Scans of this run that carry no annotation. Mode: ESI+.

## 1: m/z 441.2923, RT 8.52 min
{"masses": [81.035,122.075,135.092,147.039,149.019,167.034,175.006,184.868,188.995,203.046,225.025,227.020,284.999,299.047,315.145,316.156,317.148,359.024,439.346,439.396,441.292],
 "heights": [1.78,1.97,2.61,1.89,4.84,3.43,1.94,4.07,2.26,1.97,6.17,1.86,1.84,1.99,9.68,2.10,2.13,2.82,2.69,3.62,100.00]}

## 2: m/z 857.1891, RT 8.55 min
{"masses": [223.048,224.043,284.995,299.048,355.060,356.064,357.059,359.018,360.020,361.015,371.088,429.083,430.083,431.078,441.292,442.297,455.309,855.214,857.190],
 "heights": [1.36,0.52,0.85,1.16,2.33,1.68,1.22,0.94,1.38,0.60,0.52,0.64,0.57,0.57,8.56,1.63,1.10,0.67,100.00]}

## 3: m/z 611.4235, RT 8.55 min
{"masses": [73.010,91.024,115.081,135.091,173.133,223.046,224.045,225.028,266.985,284.797,284.995,285.999,299.049,355.061,356.063,357.056,359.019,371.094,372.095,373.090,429.077,430.089,441.293,533.420,534.430,608.490,609.430,611.423],
 "heights": [0.96,0.85,0.82,0.85,2.05,4.17,1.23,1.31,1.63,1.00,3.15,1.40,2.15,13.15,4.66,2.17,1.69,2.74,1.44,1.54,1.22,1.06,1.34,0.80,0.92,2.49,2.02,100.00]}

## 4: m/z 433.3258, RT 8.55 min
{"masses": [85.067,148.998,150.002,167.010,184.867,404.343,431.375],
 "heights": [11.29,100.00,13.29,3.11,4.39,3.11,6.40]}

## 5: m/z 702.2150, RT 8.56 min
{"masses": [73.010,167.034,207.011,223.046,224.048,225.027,266.985,281.037,284.997,285.996,297.071,299.050,300.053,341.009,355.061,356.062,357.060,359.019,360.018,361.017,371.092,372.092,429.083,430.086,431.082,445.116,508.508,699.466],
 "heights": [10.21,14.25,7.75,42.14,10.80,13.57,13.60,15.89,32.98,10.26,13.16,51.32,16.92,20.62,100.00,50.49,23.69,54.69,17.93,7.53,35.86,9.81,27.83,12.84,9.30,7.97,7.33,6.52]}

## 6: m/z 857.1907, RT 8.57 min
{"masses": [128.045,223.048,224.042,284.799,299.054,301.043,355.055,356.057,357.057,360.024,430.089,431.073,441.292,442.301,455.308,633.155,634.151,655.407,721.192,722.185,723.180,853.512,854.481,855.212,855.457,855.527,855.681,857.191],
 "heights": [1.03,1.06,1.25,1.36,1.18,1.01,3.59,2.63,1.56,1.32,2.09,1.19,5.19,1.69,1.08,1.43,1.34,1.05,3.39,3.16,1.43,0.99,1.25,1.17,1.29,1.12,0.94,100.00]}

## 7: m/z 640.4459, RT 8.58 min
{"masses": [115.082,142.913,173.132,284.799,441.291,637.144,637.380,637.479,638.143,638.497,640.445],
 "heights": [0.57,0.62,1.21,0.87,0.75,0.73,0.54,0.50,1.10,0.66,100.00]}

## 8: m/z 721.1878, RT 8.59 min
{"masses": [117.039,135.086,184.872,223.044,237.062,241.036,283.039,286.801,286.994,301.048,355.063,356.064,357.055,359.024,371.077,375.042,416.038,441.294,443.098,455.301,640.437,640.942,655.398,656.401,717.560,718.505,719.464,721.187],
 "heights": [1.62,2.11,2.24,2.40,1.83,1.77,1.83,1.53,2.31,1.76,3.93,1.71,2.23,1.44,3.99,1.44,1.53,1.74,1.69,2.05,3.17,3.05,3.11,1.79,1.57,2.85,3.57,100.00]}

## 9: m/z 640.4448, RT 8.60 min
{"masses": [115.083,173.131,237.062,284.992,299.048,355.059,371.091,637.153,638.150,640.445],
 "heights": [0.79,0.97,0.81,0.50,0.65,2.48,0.66,0.65,0.52,100.00]}

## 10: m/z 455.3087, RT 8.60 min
{"masses": [90.943,149.108,170.982,184.869,185.872,227.123,228.124,284.799,315.141,316.152,329.159,453.317,453.356,455.310],
 "heights": [4.87,3.61,3.74,10.41,4.37,12.54,6.63,4.51,7.17,3.29,5.82,3.74,2.98,100.00]}

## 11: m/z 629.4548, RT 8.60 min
{"masses": [99.048,115.083,117.061,173.131,223.046,224.045,231.176,266.983,281.039,284.996,297.068,299.048,311.206,355.061,356.062,357.059,359.022,369.247,371.092,371.233,372.094,373.079,429.088,429.277,445.308,487.314,561.389,627.479],
 "heights": [8.32,37.72,12.18,79.74,38.04,10.39,18.95,12.02,10.27,18.70,8.83,28.69,8.75,100.00,27.47,18.26,20.50,9.07,37.01,13.26,9.75,10.94,16.24,17.71,9.83,16.32,12.30,24.35]}

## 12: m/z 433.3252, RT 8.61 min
{"masses": [85.068,137.034,148.998,150.001,158.937,178.978,184.868,186.870,212.986,228.985,430.334,430.407,430.438,431.382],
 "heights": [8.42,4.85,100.00,10.35,5.61,5.03,13.15,4.44,4.32,4.68,4.32,6.37,5.49,15.08]}

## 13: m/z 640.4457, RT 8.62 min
{"masses": [173.130,223.045,225.026,237.062,238.064,239.077,266.984,281.038,284.996,297.069,299.050,300.049,341.006,355.061,356.061,357.058,359.018,360.019,371.092,372.093,373.083,429.083,430.082,445.116,640.445],
 "heights": [1.06,4.43,1.30,13.84,2.32,1.84,1.68,2.80,4.65,2.23,7.59,1.46,1.38,30.35,7.35,3.02,4.84,0.99,7.84,2.30,1.34,3.54,1.00,1.81,100.00]}

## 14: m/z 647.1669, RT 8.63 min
{"masses": [223.045,225.028,237.062,238.064,239.061,240.063,266.985,268.981,281.037,283.034,284.997,285.997,286.994,299.050,300.049,301.046,302.047,355.060,356.061,357.059,358.059,359.019,360.021,361.018,372.094,373.092,431.080,647.166],
 "heights": [3.28,2.47,10.55,5.64,7.47,1.69,1.81,1.59,1.56,2.61,4.75,2.64,4.24,4.76,3.60,6.28,1.53,9.31,9.38,18.19,4.05,2.47,1.68,4.06,1.51,3.44,2.12,100.00]}

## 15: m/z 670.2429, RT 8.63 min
{"masses": [73.011,142.913,147.040,149.019,163.037,167.032,221.068,225.022,237.064,239.076,240.079,281.037,284.995,299.048,301.045,341.001,355.060,356.062,357.055,359.019,360.021,361.012,429.086,430.081,637.397,640.444,640.947,667.394],
 "heights": [16.42,17.20,14.55,16.87,24.19,15.84,16.75,39.77,35.69,36.50,14.61,16.13,37.11,41.02,17.93,30.00,100.00,22.84,17.82,59.67,42.24,23.57,21.55,22.51,14.44,72.41,22.90,14.78]}

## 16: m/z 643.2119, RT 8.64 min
{"masses": [149.019,223.046,225.025,237.062,238.063,239.064,266.985,281.037,284.996,285.996,299.049,300.050,341.008,355.060,356.061,357.059,359.019,360.019,371.092,429.082,640.445,640.947,641.449],
 "heights": [3.00,11.16,6.05,36.96,7.41,4.24,5.32,7.80,14.69,3.89,21.07,6.00,4.25,50.49,17.36,9.77,10.68,3.23,8.14,5.06,100.00,84.42,34.11]}

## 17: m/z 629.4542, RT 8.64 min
{"masses": [80.996,115.082,117.062,173.131,174.134,185.112,223.045,231.177,284.997,289.224,297.069,299.052,311.205,355.059,356.060,357.059,369.252,371.093,371.232,372.095,387.262,427.295,429.278,485.344,487.326,545.365,601.433,627.487],
 "heights": [8.70,47.29,18.74,100.00,10.31,13.78,18.02,21.03,5.97,10.48,6.08,11.60,7.89,40.99,12.16,12.01,15.16,13.60,14.05,6.30,6.29,8.22,18.66,8.25,7.04,6.12,6.63,13.57]}

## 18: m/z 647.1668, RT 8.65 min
{"masses": [73.011,223.046,224.047,225.028,237.063,238.064,239.061,268.982,281.037,283.035,284.996,285.998,286.994,299.050,300.050,301.048,302.048,355.060,356.061,357.059,358.059,359.020,360.020,361.017,371.092,373.090,431.080,647.166],
 "heights": [1.96,3.13,1.73,2.36,12.20,6.01,7.29,1.70,1.96,2.06,4.15,2.38,4.53,5.41,3.61,5.97,1.64,9.08,8.33,16.93,5.25,1.84,1.59,3.78,1.57,2.91,2.06,100.00]}

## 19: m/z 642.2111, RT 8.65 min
{"masses": [73.011,149.020,167.032,223.046,225.026,237.062,238.063,239.066,266.985,281.038,282.038,284.996,285.997,297.070,299.049,300.050,301.048,341.008,355.060,356.061,357.059,359.019,360.020,371.092,372.093,373.082,429.083,640.445],
 "heights": [5.67,4.25,4.20,18.20,9.93,63.62,14.21,6.23,11.55,13.76,4.25,27.05,5.84,4.93,34.52,10.17,5.31,8.81,89.40,31.01,17.32,17.85,5.56,14.94,5.33,4.44,9.23,100.00]}

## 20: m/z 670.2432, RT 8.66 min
{"masses": [149.021,163.038,167.032,181.049,221.064,223.046,225.021,237.063,238.062,239.079,240.076,281.036,284.996,299.049,300.050,341.007,355.060,356.059,357.057,359.017,360.019,361.018,371.091,418.986,429.081,541.122,640.447,640.950],
 "heights": [14.60,20.64,16.82,19.67,19.12,16.75,34.16,49.83,12.66,29.22,12.19,16.87,30.42,41.77,19.97,14.21,100.00,37.60,21.66,49.90,12.09,13.42,14.26,12.17,14.55,13.33,34.50,14.03]}

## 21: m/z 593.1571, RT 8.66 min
{"masses": [73.011,91.024,147.040,149.019,167.032,221.066,225.026,239.078,240.079,266.985,267.985,281.037,282.037,284.996,285.997,286.994,299.049,300.050,301.047,303.008,344.966,355.060,356.061,357.059,400.978,415.030,418.988,419.991],
 "heights": [17.75,5.28,8.65,20.02,18.66,20.14,7.71,40.67,8.84,28.61,6.51,17.98,5.13,75.15,19.60,11.29,49.73,13.57,6.99,7.77,8.14,100.00,34.01,19.56,12.16,5.94,15.17,6.13]}

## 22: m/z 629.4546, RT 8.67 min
{"masses": [101.066,115.082,117.061,173.131,174.135,185.112,223.045,231.177,233.158,255.139,284.995,289.226,299.049,311.206,355.061,356.062,357.057,369.250,371.093,371.229,372.093,387.264,427.296,429.278,485.344,487.317,543.383,627.492],
 "heights": [8.80,45.51,16.31,100.00,12.02,6.81,9.19,18.70,10.53,6.06,8.04,8.18,10.81,7.91,33.72,14.62,10.17,8.68,7.98,9.03,7.70,8.16,6.78,10.13,8.73,8.64,6.20,12.19]}

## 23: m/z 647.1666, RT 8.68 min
{"masses": [73.011,223.046,224.046,225.036,227.021,237.063,238.063,239.060,266.984,281.036,283.035,284.996,285.997,286.994,299.050,300.050,301.047,343.005,355.060,356.061,357.059,358.058,359.019,360.019,361.017,373.089,431.082,647.166],
 "heights": [2.92,4.69,2.29,2.75,1.95,15.08,7.23,9.70,2.00,2.62,2.50,6.86,3.21,5.89,6.93,4.74,7.12,1.93,9.44,9.27,18.74,5.72,2.23,2.47,4.70,2.60,1.80,100.00]}

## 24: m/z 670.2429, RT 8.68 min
{"masses": [142.914,147.041,149.021,163.036,167.032,207.012,223.049,225.025,237.061,239.079,284.998,285.995,299.051,300.050,341.009,355.060,356.063,357.058,359.020,360.018,361.019,429.086,431.078,541.122,640.444,640.948,641.456,667.403],
 "heights": [23.86,22.51,20.79,22.51,20.26,15.19,20.50,40.01,33.06,38.67,26.64,16.53,50.49,18.03,31.57,100.00,39.58,24.76,86.77,43.75,24.83,24.23,17.50,18.40,74.66,48.10,17.13,38.21]}

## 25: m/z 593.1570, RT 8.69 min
{"masses": [73.011,91.024,147.041,149.020,167.032,221.066,223.045,225.025,239.077,240.080,266.984,281.038,282.040,284.996,285.997,286.994,299.049,300.051,301.048,303.008,344.968,355.060,356.060,357.058,400.977,415.029,418.989,419.987],
 "heights": [17.96,9.00,9.55,17.63,19.24,16.91,7.48,8.03,47.09,10.66,32.37,23.39,7.75,81.20,22.05,9.69,56.64,13.39,7.36,11.08,7.98,100.00,36.57,15.23,15.47,6.08,17.82,9.19]}

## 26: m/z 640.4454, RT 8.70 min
{"masses": [115.083,173.130,223.045,225.024,237.063,238.063,239.075,266.985,281.035,284.997,297.069,299.050,300.048,341.009,355.061,356.060,357.059,359.020,360.019,371.092,372.093,373.076,429.082,430.081,445.114,640.445],
 "heights": [0.59,1.10,1.62,0.75,6.58,1.12,0.82,0.65,1.10,2.27,1.00,3.41,0.71,0.74,11.82,2.87,1.46,2.10,0.67,3.54,0.85,0.74,1.28,0.55,0.57,100.00]}

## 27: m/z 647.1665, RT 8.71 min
{"masses": [73.011,223.046,224.045,225.041,237.062,238.063,239.060,266.985,282.038,284.996,286.000,286.992,299.051,300.049,301.049,302.048,355.061,356.060,357.059,358.058,359.017,359.060,360.020,361.017,371.095,373.090,431.079,647.166],
 "heights": [3.41,4.30,1.99,2.62,10.80,4.98,8.16,2.73,2.26,6.41,3.69,3.95,6.34,2.88,6.42,1.64,10.61,6.29,15.04,4.64,1.92,1.63,2.05,4.31,1.99,2.46,2.60,100.00]}

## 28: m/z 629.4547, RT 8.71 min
{"masses": [80.997,101.065,115.082,117.062,158.939,173.131,185.111,223.045,225.025,231.180,255.140,289.224,299.046,355.060,356.057,359.025,369.250,371.093,371.229,387.264,427.297,429.278,445.303,485.344,487.322,543.385,561.398,627.480],
 "heights": [16.44,8.73,60.99,13.12,8.48,100.00,12.41,18.18,7.97,29.27,11.90,10.37,13.64,44.48,9.55,9.45,15.78,10.88,21.70,9.40,11.69,24.72,11.75,10.83,13.54,16.14,13.89,60.94]}

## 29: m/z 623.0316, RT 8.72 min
{"masses": [269.923,287.936,289.931,331.944,333.943,351.950,393.964,413.971,415.965,455.981,457.980,475.990,477.986,540.004,541.007,558.016,623.032],
 "heights": [3.83,4.18,5.13,10.32,3.89,6.45,16.09,14.34,10.43,15.57,4.66,17.50,30.30,82.59,7.38,26.76,100.00]}

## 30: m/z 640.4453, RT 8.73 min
{"masses": [73.011,167.033,173.132,223.046,225.027,237.062,238.063,239.071,266.983,281.037,284.997,297.069,299.050,300.051,311.085,341.008,355.060,356.063,357.058,359.020,360.016,371.092,372.089,373.076,429.081,430.085,445.112,640.445],
 "heights": [0.94,0.92,1.21,3.30,1.40,11.72,1.68,1.20,1.35,2.05,3.39,1.25,6.57,1.18,1.42,0.96,19.67,5.08,2.21,3.00,0.90,6.12,1.40,0.91,2.82,0.64,1.07,100.00]}

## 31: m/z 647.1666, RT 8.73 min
{"masses": [73.012,167.033,223.045,224.046,225.039,237.062,238.063,239.059,266.986,281.035,284.996,285.996,286.993,299.049,300.049,301.046,343.008,355.057,356.059,357.059,358.060,359.019,361.019,371.093,373.091,431.082,645.444,647.166],
 "heights": [1.81,2.25,3.52,2.27,2.21,10.39,4.82,5.98,1.81,2.05,5.37,2.62,3.49,4.10,3.91,5.76,1.77,8.45,8.95,18.21,3.57,3.51,3.12,2.25,2.40,2.08,2.10,100.00]}

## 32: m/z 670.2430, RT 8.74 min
{"masses": [73.010,142.913,149.019,167.030,184.867,207.011,221.066,225.029,239.080,284.802,284.996,299.049,341.007,342.012,355.062,356.062,359.018,360.019,361.019,419.003,429.081,430.083,622.031,640.443,640.951,667.399,668.396,668.507],
 "heights": [14.10,46.62,15.98,24.63,13.35,21.43,18.70,30.54,25.19,19.74,23.41,15.60,34.77,19.46,46.07,24.15,100.00,31.21,21.15,13.25,43.60,16.54,14.01,48.61,12.88,35.54,15.13,16.35]}

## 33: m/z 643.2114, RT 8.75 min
{"masses": [167.032,223.045,225.026,237.062,238.064,266.983,281.036,284.996,299.049,300.050,355.060,356.061,357.057,359.020,360.020,371.092,640.445,640.947,641.448],
 "heights": [3.22,7.24,4.28,22.97,4.10,3.02,4.73,10.87,15.16,4.75,27.83,10.08,6.00,6.75,3.29,5.18,100.00,80.71,29.59]}

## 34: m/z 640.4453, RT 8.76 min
{"masses": [73.011,173.131,223.045,237.062,238.063,239.074,266.986,281.037,284.997,285.997,297.071,299.050,300.048,311.087,341.006,355.061,356.061,357.058,359.019,371.094,372.098,373.087,429.081,430.080,637.379,637.457,638.229,640.445],
 "heights": [1.66,1.73,4.73,19.32,3.91,1.34,1.53,3.74,5.79,1.39,2.64,9.39,2.52,1.67,1.76,35.84,9.43,2.42,4.97,8.25,1.90,1.43,5.04,2.12,1.69,1.54,1.66,100.00]}

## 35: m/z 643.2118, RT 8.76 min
{"masses": [73.011,223.045,225.023,237.062,238.063,239.062,266.983,281.038,284.996,297.068,299.049,301.045,341.007,355.061,356.061,357.058,359.020,371.092,429.083,640.445,640.947,641.449],
 "heights": [3.09,10.49,3.74,37.35,7.68,4.57,4.58,7.79,13.67,3.98,23.44,3.52,4.37,44.19,14.49,9.54,8.57,7.84,4.64,100.00,96.97,39.65]}

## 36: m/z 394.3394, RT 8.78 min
{"masses": [134.069,135.072,322.243,323.249,324.253,394.339],
 "heights": [13.56,1.08,2.22,3.83,0.99,100.00]}

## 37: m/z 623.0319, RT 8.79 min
{"masses": [269.922,289.929,331.944,351.950,353.946,393.962,413.970,415.965,455.983,457.979,475.991,477.985,478.983,540.004,541.007,558.014,623.032],
 "heights": [3.62,5.01,7.30,6.42,4.98,15.68,11.39,11.33,13.36,4.75,16.66,29.41,3.60,76.61,10.21,25.41,100.00]}

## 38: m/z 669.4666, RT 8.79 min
{"masses": [115.082,149.018,167.035,173.131,239.074,341.008,355.059,356.067,359.020,360.019,361.017,429.083,622.035,667.399,669.467],
 "heights": [0.66,0.56,0.56,1.33,0.63,0.87,1.15,0.51,2.29,0.62,0.56,0.94,0.67,1.13,100.00]}

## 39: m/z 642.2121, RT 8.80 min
{"masses": [149.019,167.030,223.047,224.046,225.026,237.062,238.064,239.073,266.984,281.038,282.040,284.997,286.992,299.049,300.048,341.007,355.060,356.061,357.061,359.017,360.021,361.014,371.090,372.099,429.085,639.378,639.408,640.444],
 "heights": [3.76,4.05,14.77,3.29,5.14,29.81,7.34,4.40,6.03,8.42,3.70,18.57,3.46,18.36,3.59,4.54,48.14,16.98,4.53,8.15,3.67,4.48,7.88,5.45,6.81,4.21,3.97,100.00]}

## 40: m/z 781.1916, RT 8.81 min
{"masses": [149.019,167.032,223.046,224.046,225.028,281.037,284.997,285.995,286.994,297.071,299.050,300.050,301.048,341.008,355.060,356.062,357.058,358.059,359.020,360.020,361.018,371.092,372.094,373.090,429.081,430.083,431.082,781.191],
 "heights": [1.10,0.96,3.01,1.18,1.42,1.33,2.18,1.07,1.21,0.96,4.27,2.34,2.29,1.04,8.03,5.80,7.34,2.19,2.59,1.80,2.50,2.28,1.75,2.83,1.16,1.60,2.12,100.00]}

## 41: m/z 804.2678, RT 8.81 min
{"masses": [136.975,149.020,167.031,223.047,225.025,281.036,285.024,287.025,299.049,300.049,355.061,356.059,357.058,359.048,360.047,361.044,371.093,429.085,467.099,468.098,469.096,470.098,541.117,542.120,543.118,544.119,615.138,616.137],
 "heights": [4.86,3.99,6.39,8.34,4.57,6.22,18.20,4.56,9.66,4.72,26.93,10.93,4.39,59.38,13.89,9.54,12.56,8.69,69.87,25.88,19.51,6.03,100.00,45.95,37.48,9.72,6.76,4.17]}

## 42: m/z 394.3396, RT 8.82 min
{"masses": [134.070,135.073,322.241,323.250,324.254,394.340],
 "heights": [14.40,1.50,1.94,3.85,1.27,100.00]}

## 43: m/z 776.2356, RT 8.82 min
{"masses": [149.020,167.032,223.046,224.047,225.027,266.985,281.037,284.996,285.997,297.070,299.050,300.050,301.047,341.008,355.061,356.061,357.059,359.020,360.020,361.018,371.092,372.094,373.086,415.030,429.083,430.083,431.081,445.115],
 "heights": [6.57,6.63,29.93,6.43,9.17,7.55,14.92,18.80,4.97,10.25,41.58,11.05,6.24,13.53,100.00,35.62,19.81,32.25,11.59,6.80,35.57,12.50,7.53,5.12,23.43,10.55,5.99,9.12]}

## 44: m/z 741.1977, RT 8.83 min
{"masses": [73.011,147.040,149.020,167.032,207.013,221.067,225.025,239.078,240.079,281.037,282.038,284.996,299.049,300.050,301.048,341.008,342.008,344.967,355.061,356.061,359.019,360.020,361.017,415.030,416.030,417.028,429.082,503.103],
 "heights": [6.93,13.72,29.57,25.17,5.69,15.05,19.10,27.76,5.85,39.97,10.31,10.36,100.00,26.39,14.32,21.23,6.54,14.83,22.23,7.74,52.88,16.63,9.95,28.12,12.26,6.71,11.66,6.60]}

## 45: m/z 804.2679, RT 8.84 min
{"masses": [149.020,223.045,225.026,239.078,281.038,285.026,299.050,300.049,301.048,355.060,356.061,357.057,359.047,360.045,361.044,371.093,372.094,415.029,429.083,445.115,467.097,468.099,469.096,541.119,542.119,543.118,544.118,615.141],
 "heights": [7.38,8.08,5.60,7.64,8.86,16.14,23.28,8.70,6.34,34.52,13.24,6.64,58.69,13.00,9.39,12.66,5.37,5.56,12.16,5.79,68.31,29.10,17.00,100.00,42.65,35.55,10.88,6.72]}

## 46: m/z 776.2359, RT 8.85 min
{"masses": [149.020,167.032,223.046,224.046,225.026,266.985,281.038,284.997,297.070,299.050,300.050,301.047,341.008,342.008,355.061,356.062,357.059,359.019,360.020,361.017,371.093,372.093,373.087,415.030,429.083,430.084,431.082,445.115],
 "heights": [6.85,6.40,29.54,6.11,9.64,7.59,17.05,19.96,9.38,40.21,11.07,5.58,15.73,4.54,100.00,35.01,19.41,33.23,10.75,6.48,31.84,12.35,7.20,5.50,22.79,10.33,5.95,8.43]}

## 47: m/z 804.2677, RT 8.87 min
{"masses": [149.019,167.033,223.047,239.077,281.038,284.997,285.025,299.049,300.050,355.061,356.062,357.059,359.047,360.047,361.045,371.093,372.093,415.031,429.083,430.084,467.098,468.098,469.097,541.120,542.120,543.118,544.116,615.140],
 "heights": [7.96,8.75,12.95,8.23,9.08,7.31,16.16,31.84,12.37,38.92,12.61,7.70,56.05,15.60,9.68,15.91,6.82,8.09,13.45,8.01,72.36,28.03,18.02,100.00,47.90,34.50,10.46,9.11]}

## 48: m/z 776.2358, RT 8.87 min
{"masses": [149.020,167.033,223.046,224.047,225.026,266.985,281.038,284.997,285.997,297.070,299.050,300.050,301.048,341.008,355.061,356.062,357.059,359.020,360.020,361.018,371.093,372.093,373.085,415.031,429.083,430.084,431.082,445.114],
 "heights": [6.38,6.91,29.39,6.14,10.02,7.90,15.98,20.70,4.83,9.45,41.60,9.96,6.02,14.93,100.00,36.13,19.79,33.28,11.11,6.63,30.05,10.83,6.59,5.55,21.78,9.34,5.71,8.35]}

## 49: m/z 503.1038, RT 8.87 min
{"masses": [73.012,131.055,147.038,149.020,150.022,167.032,168.030,221.068,239.080,281.038,282.037,283.015,299.049,300.050,301.048,326.955,327.955,344.965,345.963,346.963,359.026,415.029,500.412,501.371,501.424],
 "heights": [10.28,5.89,16.99,40.16,7.08,19.90,6.34,12.96,10.50,33.37,12.96,5.36,100.00,32.10,11.63,14.98,11.10,17.59,12.45,5.14,9.09,12.00,5.74,4.92,34.20]}

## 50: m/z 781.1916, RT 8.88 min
{"masses": [73.011,223.045,224.047,225.029,281.037,282.039,283.035,284.997,285.997,286.994,299.050,300.050,301.047,341.007,343.005,355.060,356.062,357.059,358.059,359.020,360.020,361.018,371.093,372.092,373.089,430.082,431.081,781.191],
 "heights": [1.25,3.74,1.36,1.52,1.81,1.22,1.31,2.60,1.64,1.55,4.84,3.05,3.28,1.22,1.24,8.64,6.18,8.18,2.49,3.56,2.56,3.21,2.31,1.82,2.27,1.39,2.17,100.00]}

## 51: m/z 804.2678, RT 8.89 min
{"masses": [211.000,223.047,225.025,281.040,284.998,285.025,286.023,299.049,300.049,355.061,356.061,357.060,359.048,360.049,361.046,371.093,429.083,433.073,445.116,467.097,468.099,469.094,470.095,541.118,542.119,543.119,544.118,615.142],
 "heights": [4.64,7.20,4.78,5.98,6.11,14.09,6.40,15.28,6.56,22.53,7.57,7.43,70.85,15.37,8.51,13.56,8.89,5.64,5.11,85.94,24.06,20.04,8.63,100.00,47.29,37.77,11.16,6.65]}

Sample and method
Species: Rivulariaceae (cyanobacteria)
MS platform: maXis
Preparation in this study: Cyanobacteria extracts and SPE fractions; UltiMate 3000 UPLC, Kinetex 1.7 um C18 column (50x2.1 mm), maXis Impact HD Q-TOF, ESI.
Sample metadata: method: C18 reversed phase LC-MS/MS, maXis Q-TOF, ESI
Data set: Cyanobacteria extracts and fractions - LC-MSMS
